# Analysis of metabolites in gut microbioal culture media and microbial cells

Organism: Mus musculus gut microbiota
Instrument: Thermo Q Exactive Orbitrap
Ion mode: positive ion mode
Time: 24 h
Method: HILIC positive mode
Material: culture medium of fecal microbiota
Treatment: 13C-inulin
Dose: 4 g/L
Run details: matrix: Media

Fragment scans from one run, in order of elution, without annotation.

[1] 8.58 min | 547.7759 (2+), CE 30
86.0969:100 101.0712:20
102.0552:19 110.0715:35
116.0707:80 166.0804:24
177.0433:34 217.0816:68
229.0968:25 235.1186:23
245.0764:95 253.1291:29
451.2476:20 494.2705:20

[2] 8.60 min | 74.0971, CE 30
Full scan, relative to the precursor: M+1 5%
55.0186:1 55.0551:4
56.0503:1 57.0581:1
72.0725:18 72.0815:10
74.0971:100

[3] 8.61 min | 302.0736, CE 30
74.0066:13 120.0115:12
122.0271:11 135.0666:9
137.0370:18 149.0370:14
173.0742:15 177.9989:10
179.9948:14 180.0508:10
181.0541:13 195.0424:100
218.0938:11 235.1202:9

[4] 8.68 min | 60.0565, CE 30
57.9880:1 58.0660:4
60.0564:100

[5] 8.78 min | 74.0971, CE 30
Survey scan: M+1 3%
55.0187:1 55.0551:4
56.0503:4 57.0343:1
57.0581:1 72.0815:11
74.0971:100

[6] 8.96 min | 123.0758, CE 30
58.0570:4 59.0604:2
76.0222:4 76.0674:8
76.0948:8 77.0707:5
95.0608:2 105.0008:2
105.0702:100 106.0734:11

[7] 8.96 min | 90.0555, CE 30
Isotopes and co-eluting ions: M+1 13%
51.9317:1 55.9755:1
72.0815:16 90.0554:100

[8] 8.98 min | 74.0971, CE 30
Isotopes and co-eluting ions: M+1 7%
55.0551:5 56.0504:5
57.0343:2 57.0582:1
72.0815:11 74.0971:100

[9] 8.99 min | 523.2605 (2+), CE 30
84.0813:16 86.0969:31
87.0558:16 129.1022:15
132.0767:24 146.0269:31
156.0767:20 188.1756:12
201.1230:28 217.1180:100
226.0821:11 229.1182:15
257.0585:16 395.1770:20

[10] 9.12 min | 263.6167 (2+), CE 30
72.0811:18 84.0449:28
130.0498:23 132.0113:23
146.0268:48 170.9844:24
175.9832:15 201.1053:15
215.9978:56 216.9899:100
217.0003:17 218.1318:32
219.0055:27 262.0027:76

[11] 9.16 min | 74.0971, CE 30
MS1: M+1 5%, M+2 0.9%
55.0187:1 55.0551:7
56.0503:11 57.0343:1
57.0537:2 57.0582:1
72.0815:14 74.0971:100

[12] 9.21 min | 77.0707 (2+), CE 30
57.0537:5 58.0570:100
58.9958:5 59.0604:27
59.0684:4 75.1004:6
77.0707:5

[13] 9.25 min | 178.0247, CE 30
55.0187:5 73.0291:7
105.0007:100 106.0041:4
106.9965:6 160.0061:2

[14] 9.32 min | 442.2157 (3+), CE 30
110.0715:22 116.0708:33
129.1023:23 136.0756:18
156.0765:16 203.1022:26
212.0949:28 244.1890:51
245.0764:17 257.1967:30
269.1104:17 398.1350:100
399.1379:19 444.1682:27

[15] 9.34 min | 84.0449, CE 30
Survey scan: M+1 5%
56.0503:45 57.0537:3
84.0449:100

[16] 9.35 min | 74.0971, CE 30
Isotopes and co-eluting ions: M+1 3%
55.0187:2 55.0551:6
56.0503:11 57.0343:1
57.0537:2 57.0581:1
58.0660:1 72.0815:21
74.0971:100

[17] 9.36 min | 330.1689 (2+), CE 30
70.0658:32 84.0813:12
86.0969:28 129.1022:18
162.0967:31 199.1274:14
200.1308:100 212.0948:67
213.1339:11 231.1445:26
248.1517:12 249.1551:65
267.1656:12 294.1480:16

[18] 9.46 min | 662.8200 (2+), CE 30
110.0715:16 116.0707:20
140.0705:9 203.1024:35
231.0972:15 235.1185:9
242.1859:33 244.0925:19
244.1286:11 245.0765:13
245.0953:22 245.1128:100
253.1291:9 273.0899:13

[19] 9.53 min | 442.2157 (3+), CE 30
101.0713:24 102.0552:32
110.0715:37 116.0707:70
118.0864:30 129.1022:21
140.0705:34 168.0654:19
203.1023:62 217.0817:25
245.0764:35 269.1103:22
398.1351:100 399.1378:20

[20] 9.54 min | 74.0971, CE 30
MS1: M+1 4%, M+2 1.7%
55.0551:5 56.0503:1
56.0584:1 57.0581:1
72.0815:13 74.0971:100

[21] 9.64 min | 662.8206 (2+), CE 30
102.0552:16 110.0714:31
116.0707:45 140.0705:22
168.0654:20 185.0919:17
203.1024:100 217.0816:24
231.0972:41 235.1186:21
245.0764:35 253.1291:27
494.2705:23 609.3348:16

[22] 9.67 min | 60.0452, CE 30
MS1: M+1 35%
53.0030:1 57.9880:5
58.0570:4 58.0660:3
60.0452:100

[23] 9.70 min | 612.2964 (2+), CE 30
86.0969:92 102.0552:65
110.0714:70 116.0707:100
129.1022:45 156.0766:49
227.0659:41 235.1185:34
245.0764:42 253.1290:40
328.1130:25 356.1079:49
494.2707:34 605.3024:25

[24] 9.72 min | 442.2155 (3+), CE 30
101.0712:38 102.0553:51
110.0715:45 116.0707:98
118.0864:51 140.0705:53
163.0535:32 168.0654:27
203.1023:100 217.0816:45
245.0766:58 253.1292:32
414.2344:26 609.3353:25

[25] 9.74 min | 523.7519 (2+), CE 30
84.0813:20 86.0969:27
118.0864:29 129.1022:20
133.0608:37 217.1180:96
218.1216:9 242.1859:64
243.1895:9 244.0926:14
244.1288:13 244.1652:12
245.1128:100 490.2855:9

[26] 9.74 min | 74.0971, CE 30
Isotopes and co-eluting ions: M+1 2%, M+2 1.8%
55.0551:7 56.0503:1
56.0584:1 57.0581:1
72.0815:25 74.0971:100

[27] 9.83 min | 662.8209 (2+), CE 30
101.0712:16 110.0715:31
116.0708:46 140.0705:22
168.0654:18 185.0919:17
203.1024:100 217.0817:25
231.0972:35 235.1186:19
245.0765:37 253.1291:24
494.2709:21 609.3343:17

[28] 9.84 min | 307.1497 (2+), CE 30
55.0551:7 72.0815:100
84.0813:7 110.0715:10
129.1023:25 131.0815:7
132.0807:8 148.0604:6
156.0766:41 159.0764:6
220.1012:6 245.0587:8
270.1095:6 289.1594:13

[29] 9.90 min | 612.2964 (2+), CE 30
86.0969:40 102.0552:29
110.0715:47 116.0707:46
129.1022:83 156.0766:100
227.0659:18 245.0763:20
253.1291:23 284.1714:22
330.1292:20 356.1086:19
399.1987:20 458.2238:21

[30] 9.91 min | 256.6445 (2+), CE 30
70.0294:21 84.0813:24
86.0969:61 88.0582:13
103.0771:16 110.0714:25
111.0442:17 130.0862:14
191.1112:16 231.1237:23
240.1353:37 258.1457:100
258.1560:16 258.1805:55

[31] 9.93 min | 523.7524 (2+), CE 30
84.0813:17 86.0969:24
129.0658:9 129.1022:19
133.0607:35 199.1076:8
217.1180:100 218.1215:10
242.1859:24 244.0927:12
244.1286:12 244.1651:12
245.1128:39 490.2870:10

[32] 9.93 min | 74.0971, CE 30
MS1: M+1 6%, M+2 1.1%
55.0551:5 56.0503:1
56.0584:1 57.0582:1
72.0815:11 74.0971:100

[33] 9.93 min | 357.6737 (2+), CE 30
70.0658:32 72.0815:28
74.0607:18 84.0813:23
110.0715:36 118.0864:22
123.0553:18 129.1022:57
146.0269:22 156.0766:100
173.1283:91 174.0217:24
226.1179:21 278.1860:14

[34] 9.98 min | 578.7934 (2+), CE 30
84.0813:10 86.0968:16
102.0552:6 129.1023:12
209.0917:5 217.1180:100
218.1216:11 226.1183:7
337.1496:13 377.1657:6
456.7416:8 469.2039:8
827.3883:7 940.4738:8

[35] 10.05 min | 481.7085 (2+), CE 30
70.0658:17 72.0814:27
86.0969:100 129.1022:17
148.0602:16 161.0742:22
185.1645:56 213.1596:12
291.1843:59 292.1877:14
293.1914:59 383.1398:17
385.1481:13 750.2593:12

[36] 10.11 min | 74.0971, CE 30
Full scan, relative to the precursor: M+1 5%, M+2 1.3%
55.0551:4 56.0503:1
57.0581:1 72.0814:13
74.0971:100

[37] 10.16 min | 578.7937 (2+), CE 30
84.0813:10 86.0969:16
129.1021:10 199.1074:5
209.0915:6 217.1180:100
218.1216:9 226.1180:9
243.1449:5 337.1500:11
354.1768:9 456.7424:5
469.2036:7 940.4725:7

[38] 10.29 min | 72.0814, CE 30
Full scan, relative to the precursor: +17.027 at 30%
55.0187:4 55.0551:14
56.0503:1 56.0584:1
57.0581:3 70.0658:5
72.0814:100

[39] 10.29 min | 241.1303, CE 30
74.0065:5 74.0243:27
88.0398:2 120.0114:75
121.0146:3 122.0270:45
151.9832:100 152.9873:3
153.9789:4 153.9988:6
177.9988:3 195.0253:8

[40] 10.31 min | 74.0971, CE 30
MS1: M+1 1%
55.0187:2 55.0551:4
57.0581:1 58.0659:1
72.0815:22 74.0971:100

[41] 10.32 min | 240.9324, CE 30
74.0065:4 74.0243:25
120.0114:67 122.0270:44
151.9832:100 152.9871:3
153.9988:6 177.9988:3
195.0253:7

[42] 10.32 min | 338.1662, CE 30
84.0813:4 102.0454:8
106.0686:32 119.0718:27
133.0590:4 181.0992:35
188.0919:4 189.0953:26
220.1092:4 237.1163:5
238.1196:32 251.1230:4
255.1268:17 256.1301:100

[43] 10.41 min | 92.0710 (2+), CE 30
56.0503:13 58.9958:40
72.0815:21 73.0476:10
73.0849:24 74.0065:16
74.0607:100 74.0882:11
75.0641:19 76.0948:48
90.0554:15 90.0739:24
90.0919:10 92.0710:45

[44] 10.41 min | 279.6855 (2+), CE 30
70.0658:40 84.0813:100
85.0846:51 112.0871:15
130.0862:80 131.0895:63
132.0112:10 206.1516:21
213.1230:13 214.1266:67
215.1289:11 260.1320:24
278.1421:23 279.6856:71

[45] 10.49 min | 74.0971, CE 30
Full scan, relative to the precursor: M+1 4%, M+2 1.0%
55.0551:4 56.0503:1
57.0581:1 72.0815:17
74.0971:100

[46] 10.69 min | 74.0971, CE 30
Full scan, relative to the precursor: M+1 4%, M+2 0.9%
55.0551:3 56.0503:1
57.0582:1 58.0660:1
72.0815:6 74.0971:100

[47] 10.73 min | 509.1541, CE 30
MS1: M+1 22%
60.0452:7 118.0863:9
146.0268:100 148.0602:24
189.0867:5 217.0639:19
217.0812:9 230.0478:6
235.0920:26 241.0813:7
245.0585:11 247.0743:17
257.0586:23 275.0690:6

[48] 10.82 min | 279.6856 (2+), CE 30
70.0659:7 74.0066:8
84.0448:13 84.0813:7
120.0114:21 130.0498:14
132.0112:9 146.0268:6
148.0336:15 149.0229:6
163.0612:12 206.1515:20
206.6530:5 279.6856:100

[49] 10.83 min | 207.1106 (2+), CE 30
84.0449:37 84.0813:14
100.0219:20 102.0552:36
110.0714:57 116.0165:17
120.0114:18 130.0498:35
144.0112:87 162.0217:42
184.1078:16 190.0165:100
207.1107:15 221.1393:15

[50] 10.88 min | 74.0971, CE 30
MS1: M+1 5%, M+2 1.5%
55.0551:2 56.0503:1
57.0582:1 72.0815:6
74.0971:100

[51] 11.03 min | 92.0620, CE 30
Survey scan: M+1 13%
53.0031:6 55.0551:3
58.9959:5 61.0115:28
62.0109:8 62.0148:34
63.0073:100 72.0815:5
74.0066:3 76.0949:3
90.0419:7 90.0458:50
90.0739:5 92.0621:4

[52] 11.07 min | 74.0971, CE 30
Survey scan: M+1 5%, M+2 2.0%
55.0551:2 72.0815:13
74.0971:100

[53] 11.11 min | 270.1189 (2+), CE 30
74.0065:30 84.0449:77
100.0760:23 102.0827:20
120.0114:100 122.0944:12
127.0865:10 130.0498:91
159.0584:18 201.0961:14
357.1946:27 359.2017:23
410.1882:25 412.1950:21

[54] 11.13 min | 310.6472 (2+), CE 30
70.0658:28 84.0449:77
84.0813:28 87.0796:49
102.0553:34 116.0707:39
129.1022:49 130.0499:35
148.0061:25 148.0602:23
159.1001:51 190.0642:100
220.0271:24 263.0692:31

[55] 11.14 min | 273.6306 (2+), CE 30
74.0066:31 84.0449:54
84.0813:15 88.0583:17
102.0827:29 120.0115:100
122.0271:17 129.1022:14
130.0499:61 135.0666:15
213.1230:14 227.0482:16
257.1426:21 363.2151:12

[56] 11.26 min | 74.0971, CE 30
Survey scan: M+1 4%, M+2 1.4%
55.0551:2 56.0504:1
72.0815:10 74.0971:100

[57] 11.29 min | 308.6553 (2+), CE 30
70.0658:29 84.0813:100
88.0398:23 116.0707:48
129.1022:94 130.0862:33
134.0447:30 147.1126:33
148.0061:28 198.1347:23
202.0165:31 220.0270:48
251.1424:19 263.0693:56

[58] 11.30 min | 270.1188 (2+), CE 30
74.0066:33 84.0449:79
100.0760:17 102.0827:16
120.0114:100 127.0865:11
130.0498:96 159.0584:20
201.0961:13 211.1438:15
357.1947:31 359.2017:25
410.1885:21 412.1953:20

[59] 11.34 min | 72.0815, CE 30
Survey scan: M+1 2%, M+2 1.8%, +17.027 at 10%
53.0395:1 55.0187:1
55.0551:29 56.0503:2
56.0584:2 57.0581:6
70.0658:8 72.0814:100

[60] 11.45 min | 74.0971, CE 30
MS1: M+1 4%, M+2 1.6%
55.0551:2 56.0503:1
57.0582:1 57.0707:1
72.0815:8 74.0971:100

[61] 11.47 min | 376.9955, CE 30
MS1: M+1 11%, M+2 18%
88.0398:100 89.0431:3
120.0114:27 122.0271:4
151.9833:10 166.9287:3
209.9708:3 224.0042:6
255.9762:20 257.9918:4

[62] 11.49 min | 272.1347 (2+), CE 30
74.0065:10 84.0449:20
120.0114:27 130.0498:24
195.0761:6 211.1438:9
213.0866:47 213.1228:7
214.0902:6 255.1083:13
270.1919:18 272.1347:100
359.2016:7 412.1958:6

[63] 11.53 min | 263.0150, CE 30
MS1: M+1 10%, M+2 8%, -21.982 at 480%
70.0658:5 84.0813:5
86.0064:13 99.0920:3
132.0113:100 133.0146:4
144.9887:2 146.0269:3
189.9862:2 214.9940:5
260.9993:4

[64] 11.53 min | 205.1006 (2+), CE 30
72.0815:26 84.0813:29
110.0715:62 130.0862:18
149.0232:12 152.5737:31
160.0424:13 175.5763:21
182.0978:100 182.5997:20
188.0471:13 205.1008:18
254.1244:17 272.1348:15

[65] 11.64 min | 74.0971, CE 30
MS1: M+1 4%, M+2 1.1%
55.0551:3 56.0503:1
57.0707:1 72.0815:7
74.0971:100

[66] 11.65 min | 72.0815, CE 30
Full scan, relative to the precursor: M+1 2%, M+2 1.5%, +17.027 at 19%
53.0394:1 55.0551:35
56.0504:2 56.0584:2
57.0582:8 70.0658:8
72.0815:100

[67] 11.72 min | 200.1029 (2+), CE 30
70.0295:100 70.0659:36
84.0450:36 84.0813:48
110.0715:37 120.0115:86
123.0806:33 129.1022:47
134.0762:62 142.5894:30
156.0766:81 191.5895:60
198.1851:66 201.9991:33

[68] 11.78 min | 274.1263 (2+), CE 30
60.0452:27 70.0294:76
84.0449:100 100.0219:56
102.0553:40 120.0114:29
130.0320:26 130.0498:62
175.0711:69 176.0373:38
257.1424:47 258.1457:46
272.1348:30 272.1964:30

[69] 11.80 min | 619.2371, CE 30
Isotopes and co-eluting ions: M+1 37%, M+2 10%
70.0658:3 146.0268:3
195.1126:40 196.1161:3
212.1391:100 213.1427:11
226.1548:8

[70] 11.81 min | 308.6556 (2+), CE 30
84.0813:100 88.0398:30
100.0760:16 116.0343:12
129.1022:52 130.0862:24
134.0446:39 146.0810:26
233.1316:12 251.1420:25
261.1078:12 327.1767:37
355.1717:31 372.1986:18

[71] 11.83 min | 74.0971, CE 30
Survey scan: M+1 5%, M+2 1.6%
55.0551:2 72.0815:7
74.0971:100

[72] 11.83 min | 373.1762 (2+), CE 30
84.0449:30 84.0813:48
102.0553:56 129.1022:49
130.0498:27 148.0602:48
167.0814:20 209.0920:53
226.1184:57 299.6503:31
308.6554:26 373.1713:100
375.2119:21 483.2666:23

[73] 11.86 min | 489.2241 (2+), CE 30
129.1023:32 209.0918:67
212.1390:37 226.1183:91
243.1448:62 245.0767:32
326.1815:32 337.1502:100
338.1535:39 354.1766:98
355.1808:43 470.1858:36
471.1902:26 487.2141:82

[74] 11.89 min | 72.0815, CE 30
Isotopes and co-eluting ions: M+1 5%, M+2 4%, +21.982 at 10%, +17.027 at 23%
53.0395:1 55.0551:36
56.0504:3 56.0585:2
57.0582:8 70.0659:8
72.0815:100

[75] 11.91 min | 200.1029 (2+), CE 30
70.0295:97 70.0658:24
84.0813:48 110.0715:38
120.0115:36 123.0806:39
128.0277:25 129.1023:45
134.0761:70 156.0767:100
191.5896:77 198.1849:72
200.1026:27 201.9988:32

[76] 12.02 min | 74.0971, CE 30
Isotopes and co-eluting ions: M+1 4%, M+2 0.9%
55.0551:2 72.0815:6
74.0971:100

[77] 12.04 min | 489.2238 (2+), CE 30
72.0815:47 74.0607:78
86.0969:47 89.1078:50
98.0063:42 102.0553:53
129.1022:46 140.0707:50
203.1024:100 212.1392:55
245.0762:42 262.1392:52
346.0068:43 347.0142:66

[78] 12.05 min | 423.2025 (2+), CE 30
74.0607:3 84.0813:3
102.0553:3 129.1022:6
148.0602:9 162.0217:3
209.0918:5 212.0948:100
213.0985:8 226.1186:3
231.0431:5 249.1078:4
259.0382:2 337.1503:3

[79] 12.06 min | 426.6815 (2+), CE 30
60.0452:20 84.0812:33
99.0556:39 102.0553:84
117.0660:36 120.0656:20
127.0501:18 129.1022:100
145.0606:31 189.0867:16
214.0905:40 240.1339:32
248.1596:20 579.2602:19

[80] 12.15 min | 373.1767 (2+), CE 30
58.0660:22 74.0066:23
76.0763:100 84.0449:23
85.0290:15 102.0552:43
130.0499:19 148.0602:34
209.0554:18 223.0369:21
226.0818:41 227.0655:23
264.0975:22 373.1770:14

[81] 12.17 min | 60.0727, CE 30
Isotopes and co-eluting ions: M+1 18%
53.0031:7 58.0660:100
60.0726:27

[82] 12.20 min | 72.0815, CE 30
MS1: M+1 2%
55.0551:10 56.0503:1
57.0582:2 70.0659:3
72.0815:100

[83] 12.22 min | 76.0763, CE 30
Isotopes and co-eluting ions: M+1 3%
58.0660:100 59.0694:5
74.0971:35 76.0763:9

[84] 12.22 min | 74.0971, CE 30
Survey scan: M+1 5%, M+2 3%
55.0551:3 57.0582:1
72.0815:33 74.0971:100

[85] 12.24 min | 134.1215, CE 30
72.0815:38 73.0848:3
74.0518:16 115.0948:4
116.0982:100 117.1015:6
118.1049:5

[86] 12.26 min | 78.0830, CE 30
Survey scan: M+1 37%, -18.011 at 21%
53.0031:3 58.0660:100
59.0693:9 60.0726:28
61.0760:17 76.0763:9
76.0948:10 78.0830:3

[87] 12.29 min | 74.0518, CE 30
55.0551:5 72.0815:100

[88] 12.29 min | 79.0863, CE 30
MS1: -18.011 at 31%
58.0660:2 59.0693:20
60.0727:100 61.0760:62
63.9985:3 79.0863:6

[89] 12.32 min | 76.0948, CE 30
58.0659:100 59.0693:4
74.0970:34 76.0948:9

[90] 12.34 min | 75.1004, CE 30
58.0660:100 73.0848:2
75.1004:4

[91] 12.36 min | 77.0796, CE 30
58.0660:100 59.0694:5
60.0726:16 75.1004:2
